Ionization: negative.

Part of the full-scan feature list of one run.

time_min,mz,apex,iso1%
6.69,601.264,4.8e1,-
6.71,507.106,2.4e1,-
6.71,491.127,1.7e1,-
6.71,446.130,9.3e0,-
6.72,563.347,7.3e0,-
6.72,625.191,5.1e0,-
6.72,716.180,4.4e0,-
6.73,603.338,3.2e1,-
6.73,162.990,1.2e1,-
6.74,617.268,2.6e1,-
6.74,507.124,2.3e1,-
6.74,144.925,1.4e1,-
6.74,665.322,8.1e0,-
6.76,183.018,1.8e1,-
6.76,218.873,1.4e1,-
6.76,190.878,5.1e0,-
6.77,117.933,1.5e1,-
6.77,177.909,6.1e0,-
6.77,134.991,1.5e1,-
6.77,578.310,4.1e0,-
6.78,173.875,2.1e1,-
6.78,618.270,7.1e0,-
6.79,125.933,1.2e1,-
6.79,619.304,8.5e0,-
6.80,103.925,2.0e1,-
6.81,112.983,6.1e0,-
6.82,151.928,7.1e0,-
6.82,543.299,1.3e1,-
6.84,178.982,1.4e1,-
6.85,144.926,2.0e1,-
6.86,173.875,1.3e1,-
6.86,101.921,5.7e0,-
6.87,118.933,7.1e0,-
6.88,118.995,1.1e1,-
6.89,115.922,3.7e1,-
6.89,125.941,4.8e0,-
6.90,103.918,8.7e0,-
6.90,187.982,4.1e0,-
6.91,114.934,1.0e1,-
6.91,923.351,5.1e0,-
6.93,117.930,2.1e1,-
6.93,605.359,1.2e1,-
6.93,235.932,5.1e0,-
6.93,678.129,8.1e0,-
6.94,217.865,6.1e0,-
6.95,665.327,7.1e0,-
6.96,165.906,9.1e0,-
6.98,103.921,1.4e1,-
6.98,150.915,6.7e0,-
6.98,543.309,6.1e0,-
6.98,263.866,5.1e0,-
6.99,101.934,1.1e1,-
6.99,162.900,9.0e0,-
6.99,573.276,7.1e0,-
7.01,206.978,2.7e1,-
7.01,103.923,1.6e1,-
7.02,178.984,1.6e1,-
7.02,128.929,4.1e0,-
7.03,134.987,1.1e1,-
7.04,145.934,2.0e1,-
7.04,492.102,6.1e0,-
7.05,117.930,1.6e1,-
7.05,479.239,7.1e0,-
7.05,187.855,6.1e0,-
7.07,183.019,1.4e1,-
7.08,118.932,1.4e1,-
7.09,174.878,1.1e1,-
7.09,505.325,9.9e0,-
7.10,101.939,1.0e1,-
7.11,677.143,9.1e0,-
7.11,217.865,8.2e0,-
7.12,103.921,2.0e1,-
7.12,173.874,1.8e1,-
7.12,118.994,8.7e0,-
7.15,206.973,3.8e1,-
7.15,117.929,1.9e1,-
7.16,101.945,8.7e0,-
7.16,134.891,8.1e0,-
7.18,145.930,2.2e1,-
7.18,190.933,1.1e1,-
7.19,102.951,4.1e1,-
7.19,144.922,1.7e1,-
7.20,137.009,4.3e1,-
7.20,183.016,1.8e1,-
7.20,134.986,2.0e1,-
7.20,262.859,1.5e1,-
7.21,144.926,2.0e1,-
7.21,135.893,6.1e0,-
7.21,143.996,4.3e0,-
7.24,206.977,3.0e1,-
7.25,112.984,9.4e0,-
7.25,585.309,5.1e0,-
7.26,178.978,1.5e1,-
7.26,134.992,1.5e1,-
7.26,173.876,1.5e1,-
7.26,101.936,9.2e0,-
7.26,262.858,1.7e1,-
7.26,146.943,1.6e1,-
7.27,352.850,9.1e0,-
7.28,123.904,6.4e0,-
